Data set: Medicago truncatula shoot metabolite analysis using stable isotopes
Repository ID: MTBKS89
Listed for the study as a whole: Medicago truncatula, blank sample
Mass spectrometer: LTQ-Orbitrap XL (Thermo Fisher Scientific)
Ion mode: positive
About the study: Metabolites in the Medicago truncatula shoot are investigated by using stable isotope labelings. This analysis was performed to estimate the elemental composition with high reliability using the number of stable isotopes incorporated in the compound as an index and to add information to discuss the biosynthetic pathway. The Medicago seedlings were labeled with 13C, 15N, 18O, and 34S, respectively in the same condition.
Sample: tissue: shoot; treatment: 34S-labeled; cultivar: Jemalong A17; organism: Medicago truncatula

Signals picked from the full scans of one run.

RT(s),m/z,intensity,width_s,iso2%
1275,277.599,3.2e5,14,-
1275,151.112,3.1e5,8,-
1275,519.182,3.1e5,10,-
1275,968.403,2.9e5,7,-
1275,987.374,2.7e5,8,16
1275,167.143,2.6e5,8,-
1275,227.164,2.6e5,14,-
1275,550.250,2.1e5,10,-
1275,107.496,1.8e5,7,-
1275,107.935,1.7e5,7,-
1275,559.171,1.7e5,14,-
1275,191.143,1.6e5,10,-
1275,528.130,1.4e5,10,-
1275,663.250,1.4e5,12,-
1275,421.186,1.3e5,8,-
1275,607.272,1.2e5,10,-
1275,552.209,1.2e5,8,-
1275,993.393,1.1e5,8,-
1275,779.229,1.1e5,7,-
1275,973.387,1.1e5,7,-
1277,230.103,1.9e5,9,-
1279,698.287,1.8e5,12,-
1279,542.214,1.4e5,11,-
1279,453.234,1.2e5,12,-
1279,361.140,1.2e5,7,-
1279,299.160,1.1e5,9,-
1280,448.182,2.5e5,9,-
1280,266.091,1.7e5,9,-
1280,658.235,1.6e5,9,-
1280,826.371,1.4e5,9,-
1280,546.209,1.3e5,13,-
1282,357.116,3.9e5,19,-
1282,383.207,2.7e5,8,-
1282,431.155,2.3e5,9,-
1282,183.102,9.8e4,19,-
1284,218.102,4.7e5,10,-
1284,530.214,2.7e5,10,-
1284,540.245,2.2e5,8,-
1284,219.102,1.9e5,8,-
1284,512.203,1.5e5,8,-
1284,709.198,1.0e5,10,-
1286,410.203,6.7e5,10,-
1286,523.145,1.7e5,10,-
1286,405.130,1.0e5,8,-
1288,216.065,5.2e5,10,-
1288,397.186,2.8e5,10,-
1288,576.266,2.3e5,10,-
1288,231.050,2.1e5,12,-
1288,559.239,1.5e5,8,-
1288,431.123,1.4e5,10,-
1288,888.351,1.3e5,10,-
1288,581.221,1.2e5,8,-
1288,319.610,1.2e5,8,-
1288,357.155,9.9e4,10,-
1290,433.134,2.1e5,8,-
1290,450.161,1.6e5,10,-
1292,274.069,4.0e5,16,-
1292,104.034,1.2e5,8,-
1292,303.192,1.0e5,8,-
1294,564.360,1.3e5,8,-
1296,211.542,6.3e5,8,-
1296,365.085,6.1e5,8,-
1296,495.184,3.2e5,12,-
1296,207.138,3.0e5,14,-
1296,362.076,1.7e5,8,-
1296,438.197,1.6e5,10,-
1296,256.078,1.5e5,10,-
1296,408.187,1.4e5,10,-
1296,276.144,1.4e5,10,-
1296,455.192,1.1e5,14,-
1298,457.207,4.0e5,8,-
1298,629.242,3.6e5,8,-
1298,490.229,3.3e5,14,-
1298,475.218,3.2e5,8,-
1298,469.265,3.1e5,8,-
1298,556.261,1.7e5,8,-
1298,643.181,1.5e5,8,-
1298,521.224,1.4e5,10,-
1298,323.107,1.0e5,8,-
1298,307.212,9.6e4,8,-
1298,500.196,9.6e4,8,-
1300,349.150,4.3e5,10,-
1300,384.187,4.0e5,10,-
1300,389.142,2.9e5,8,-
1300,234.076,1.4e5,18,-
1300,436.182,1.2e5,10,-
1300,367.160,1.2e5,8,-
1300,847.373,1.1e5,8,-
1300,154.526,1.1e5,10,-
1302,705.275,3.7e5,11,-
1302,381.249,2.1e5,19,-
1302,289.165,2.0e5,9,-
1302,175.039,1.9e5,19,-
1302,468.245,1.9e5,9,-
1302,361.124,1.9e5,11,-
1302,166.034,1.7e5,10,-
1302,431.155,1.6e5,7,-
1302,134.045,1.5e5,10,-
1302,448.182,1.4e5,7,-
1302,503.167,1.1e5,10,-
